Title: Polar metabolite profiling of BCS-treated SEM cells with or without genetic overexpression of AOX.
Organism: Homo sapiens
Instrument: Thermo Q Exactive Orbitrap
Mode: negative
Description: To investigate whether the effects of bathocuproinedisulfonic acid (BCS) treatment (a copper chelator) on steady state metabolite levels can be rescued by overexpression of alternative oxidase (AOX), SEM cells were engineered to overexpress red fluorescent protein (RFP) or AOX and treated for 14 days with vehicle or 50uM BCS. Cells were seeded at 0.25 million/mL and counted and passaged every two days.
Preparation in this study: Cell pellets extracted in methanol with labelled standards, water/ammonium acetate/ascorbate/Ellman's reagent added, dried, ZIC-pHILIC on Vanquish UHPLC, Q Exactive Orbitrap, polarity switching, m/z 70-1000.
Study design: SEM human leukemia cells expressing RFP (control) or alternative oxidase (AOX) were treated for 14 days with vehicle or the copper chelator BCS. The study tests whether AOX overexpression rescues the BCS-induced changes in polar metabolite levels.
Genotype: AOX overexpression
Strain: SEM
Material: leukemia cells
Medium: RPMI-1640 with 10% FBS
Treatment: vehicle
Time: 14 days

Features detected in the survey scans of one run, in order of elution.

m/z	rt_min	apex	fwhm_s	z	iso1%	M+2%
504.976	1.96	8.7e4	7	-	-	-
349.977	1.98	9.0e5	9	-	-	-
551.957	1.98	4.5e5	9	1	20	-
457.972	1.98	1.8e5	9	-	-	-
505.970	1.98	1.5e5	6	-	-	-
338.107	1.98	1.4e5	6	-	-	-
340.203	1.98	9.2e4	8	-	-	-
639.901	1.99	5.3e5	7	-	-	-
258.007	1.99	4.3e5	6	-	-	-
249.149	1.99	3.5e5	15	-	-	-
457.976	1.99	3.1e5	8	-	-	-
499.099	1.99	2.8e5	7	1	17	-
575.995	1.99	2.8e5	7	-	-	-
616.473	1.99	2.6e5	8	-	-	-
528.273	1.99	2.0e5	9	-	-	-
402.021	1.99	1.7e5	5	-	-	-
515.990	1.99	1.5e5	6	-	-	-
422.012	1.99	1.4e5	4	-	-	-
181.992	1.99	1.4e5	12	-	-	-
285.207	1.99	1.3e5	6	-	-	-
243.160	1.99	9.9e4	7	-	-	-
579.936	1.99	8.7e4	4	-	-	-
257.212	1.99	8.0e4	4	-	-	-
395.020	1.99	7.9e4	10	-	-	-
255.197	1.99	7.8e4	3	-	-	-
295.155	1.99	7.7e4	7	-	-	-
240.059	1.99	7.4e4	4	-	-	-
281.176	1.99	6.4e4	9	-	-	-
503.972	2.01	4.4e5	9	-	-	-
270.171	2.01	1.2e5	7	-	-	-
185.155	2.01	5.5e5	13	-	-	-
211.134	2.01	2.6e5	10	-	-	-
371.066	2.01	1.9e5	89	-	-	-
255.160	2.01	1.7e5	6	-	-	-
209.155	2.01	1.5e5	10	-	-	-
81.046	2.01	1.3e5	28	-	-	-
229.144	2.01	1.3e5	10	-	-	-
728.563	2.01	1.0e5	19	-	-	-
251.165	2.01	1.0e5	9	-	-	-
220.147	2.01	9.8e4	9	-	-	-
481.312	2.01	7.8e4	6	-	-	-
700.532	2.01	7.7e4	21	-	-	-
873.610	2.01	7.3e4	18	-	-	-
236.105	2.01	6.5e4	22	-	-	-
285.134	2.01	5.9e4	13	-	-	-
315.255	2.01	5.6e4	4	-	-	-
297.170	2.01	5.3e4	7	-	-	-
241.144	2.03	1.8e5	19	-	-	-
477.079	2.03	1.1e5	8	-	-	-
464.315	2.03	8.6e4	7	-	-	-
243.196	2.03	7.7e4	7	-	-	-
332.984	2.04	4.3e5	9	1	13	-
253.144	2.04	3.0e5	9	1	18	-
485.084	2.04	1.3e5	9	1	16	-
761.551	2.04	1.1e5	9	-	-	-
187.134	2.04	1.1e5	15	-	-	-
823.588	2.04	9.4e4	19	-	-	-
239.165	2.04	6.2e4	6	-	-	-
255.124	2.04	6.0e4	17	-	-	-
435.252	2.04	5.8e4	12	-	-	-
828.579	2.04	5.5e4	10	-	-	-
237.150	2.04	5.2e4	4	-	-	-
480.309	2.05	2.0e5	10	-	-	-
227.038	2.05	7.7e4	6	-	-	-
386.934	2.05	6.4e4	7	-	-	-
354.962	2.06	7.9e5	9	1	14	41
498.289	2.06	7.3e5	9	1	31	-
262.064	2.06	3.5e5	7	1	14	29
226.181	2.06	3.4e5	9	1	13	-
376.973	2.06	3.1e5	9	1	22	-
213.150	2.06	2.3e5	10	-	-	-
850.615	2.06	1.4e5	19	-	-	-
307.213	2.06	1.0e5	10	-	-	-
483.170	2.06	7.9e4	9	-	-	-
300.182	2.06	7.4e4	4	-	-	-
229.181	2.06	6.9e4	8	-	-	-
273.134	2.06	6.6e4	8	-	-	-
267.124	2.06	6.1e4	4	-	-	-
584.358	2.08	4.8e5	9	1	26	8
591.944	2.08	2.5e5	9	1	25	19
212.012	2.08	1.1e6	7	1	11	32
270.207	2.08	7.9e5	7	1	15	-
221.082	2.08	3.1e5	7	-	-	-
482.254	2.08	2.4e5	13	2	52	-
199.134	2.08	2.1e5	13	-	-	-
240.160	2.08	1.4e5	7	-	-	-
437.267	2.08	8.3e4	7	1	25	-
215.129	2.08	8.1e4	12	-	-	-
129.030	2.08	7.5e4	15	-	-	-
256.155	2.08	6.5e4	7	-	-	-
478.294	2.08	5.9e4	9	-	-	-
251.129	2.08	5.5e4	4	-	-	-
191.108	2.08	5.4e4	10	-	-	-
483.260	2.10	6.2e4	13	-	-	-
287.223	2.10	6.2e4	9	-	-	-
201.113	2.11	5.0e5	9	-	-	-
166.040	2.11	3.6e5	9	-	-	-
149.010	2.11	3.4e5	9	-	-	-
177.092	2.11	2.6e5	10	-	-	-
318.968	2.11	1.9e5	7	1	12	-
